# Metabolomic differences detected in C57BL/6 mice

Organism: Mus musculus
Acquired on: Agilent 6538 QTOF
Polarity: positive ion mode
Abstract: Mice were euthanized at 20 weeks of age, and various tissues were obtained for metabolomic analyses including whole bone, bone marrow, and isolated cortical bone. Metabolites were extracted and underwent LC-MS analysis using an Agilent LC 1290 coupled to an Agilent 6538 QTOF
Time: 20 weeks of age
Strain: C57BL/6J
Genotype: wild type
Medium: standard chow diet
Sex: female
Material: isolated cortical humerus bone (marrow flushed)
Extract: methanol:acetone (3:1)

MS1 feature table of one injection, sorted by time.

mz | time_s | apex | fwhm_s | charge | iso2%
291.110 | 10 | 2.6e3 | 8 | - | -
164.139 | 11 | 5.0e3 | 37 | - | -
289.155 | 11 | 4.7e3 | 41 | - | -
151.126 | 11 | 4.4e3 | 41 | - | -
268.257 | 11 | 2.3e3 | 41 | - | -
692.827 | 11 | 1.9e3 | 22 | - | -
284.907 | 11 | 1.9e3 | 11 | - | -
760.812 | 11 | 1.8e3 | 30 | - | -
159.965 | 11 | 1.7e3 | 6 | - | -
164.925 | 11 | 1.7e3 | 31 | - | -
284.326 | 11 | 1.4e3 | 39 | - | -
1110.773 | 11 | 1.4e3 | 39 | - | -
100.109 | 12 | 1.0e4 | 40 | - | -
176.141 | 12 | 4.9e3 | 41 | - | -
135.102 | 12 | 3.9e3 | 39 | - | -
147.087 | 12 | 2.7e3 | 34 | - | -
113.961 | 12 | 2.3e3 | 15 | - | -
349.176 | 12 | 2.1e3 | 41 | - | -
177.010 | 12 | 1.6e3 | 40 | - | -
366.956 | 12 | 1.5e3 | 37 | - | -
149.935 | 12 | 1.5e3 | 21 | - | -
447.894 | 12 | 1.5e3 | 39 | - | -
311.923 | 12 | 1.5e3 | 37 | - | -
101.962 | 12 | 1.4e3 | 15 | - | -
133.924 | 14 | 7.4e3 | 20 | - | -
118.907 | 14 | 5.9e3 | 14 | - | -
152.115 | 14 | 4.5e3 | 41 | - | -
130.155 | 14 | 4.3e3 | 40 | - | -
254.244 | 14 | 2.6e3 | 23 | - | -
420.882 | 14 | 1.6e3 | 26 | - | -
369.252 | 14 | 1.6e3 | 13 | - | -
312.033 | 14 | 1.5e3 | 38 | - | -
362.917 | 15 | 9.9e3 | 12 | - | -
217.103 | 15 | 9.2e3 | 17 | - | -
634.865 | 15 | 7.8e3 | 39 | - | -
216.918 | 15 | 6.5e3 | 24 | - | -
447.283 | 15 | 1.9e3 | 40 | - | -
259.108 | 15 | 1.7e3 | 26 | - | -
199.125 | 15 | 1.5e3 | 27 | - | -
267.113 | 15 | 1.4e3 | 12 | - | -
146.093 | 15 | 1.4e3 | 13 | - | -
121.086 | 17 | 8.3e3 | 41 | - | -
103.127 | 17 | 4.4e3 | 39 | - | -
100.953 | 17 | 3.9e3 | 18 | - | -
227.158 | 17 | 2.8e3 | 38 | - | -
298.965 | 18 | 4.4e3 | 39 | 1 | -
198.125 | 18 | 4.1e3 | 31 | - | -
1042.787 | 18 | 2.0e3 | 36 | 1 | -
399.305 | 18 | 1.4e3 | 40 | - | -
341.260 | 18 | 1.4e3 | 15 | - | -
219.054 | 18 | 1.4e3 | 30 | - | -
218.915 | 19 | 2.2e3 | 32 | - | -
288.150 | 19 | 2.1e3 | 34 | - | -
120.078 | 19 | 2.0e3 | 34 | - | -
488.867 | 19 | 1.9e3 | 28 | - | -
369.258 | 19 | 1.9e3 | 20 | - | -
174.125 | 19 | 1.5e3 | 17 | - | -
310.303 | 19 | 1.4e3 | 41 | - | -
787.831 | 19 | 1.4e3 | 35 | - | -
1178.762 | 19 | 1.4e3 | 31 | - | -
106.062 | 21 | 3.4e3 | 40 | - | -
139.100 | 21 | 2.4e3 | 16 | - | -
189.010 | 21 | 2.0e3 | 34 | - | -
128.140 | 21 | 1.8e3 | 31 | - | -
651.855 | 21 | 1.7e3 | 39 | - | -
214.136 | 22 | 4.5e3 | 42 | - | -
838.824 | 22 | 4.2e3 | 39 | 1 | -
227.950 | 22 | 3.0e3 | 23 | - | -
282.277 | 22 | 2.2e3 | 21 | - | -
106.952 | 22 | 2.0e3 | 8 | - | -
431.060 | 22 | 1.9e3 | 40 | - | -
165.009 | 22 | 1.8e3 | 12 | - | -
188.141 | 22 | 1.5e3 | 21 | - | -
144.977 | 23 | 6.4e3 | 40 | 1 | 57
305.154 | 23 | 5.2e3 | 41 | - | -
770.841 | 23 | 4.9e3 | 37 | - | -
270.975 | 23 | 4.3e3 | 39 | - | -
104.958 | 23 | 3.3e3 | 33 | - | -
906.816 | 23 | 3.1e3 | 38 | 1 | -
163.130 | 23 | 2.0e3 | 20 | - | -
923.804 | 23 | 1.4e3 | 23 | - | -
566.880 | 25 | 8.7e3 | 39 | - | -
215.119 | 25 | 3.6e3 | 39 | - | -
188.026 | 25 | 2.9e3 | 40 | - | -
974.801 | 25 | 2.9e3 | 37 | 1 | -
389.243 | 25 | 2.4e3 | 41 | - | -
273.160 | 25 | 2.3e3 | 40 | - | -
269.991 | 25 | 1.9e3 | 28 | - | -
317.116 | 25 | 1.7e3 | 41 | - | -
337.097 | 25 | 1.7e3 | 25 | - | -
107.965 | 26 | 5.2e3 | 22 | - | -
311.002 | 26 | 2.4e3 | 18 | - | -
583.873 | 26 | 1.8e3 | 37 | - | -
323.039 | 26 | 1.6e3 | 37 | - | -
498.891 | 27 | 8.3e3 | 37 | - | -
107.070 | 27 | 4.2e3 | 39 | - | -
204.058 | 27 | 2.4e3 | 38 | - | -
126.969 | 27 | 2.2e3 | 39 | - | -
178.154 | 27 | 1.8e3 | 31 | - | -
515.882 | 29 | 1.8e3 | 37 | - | -
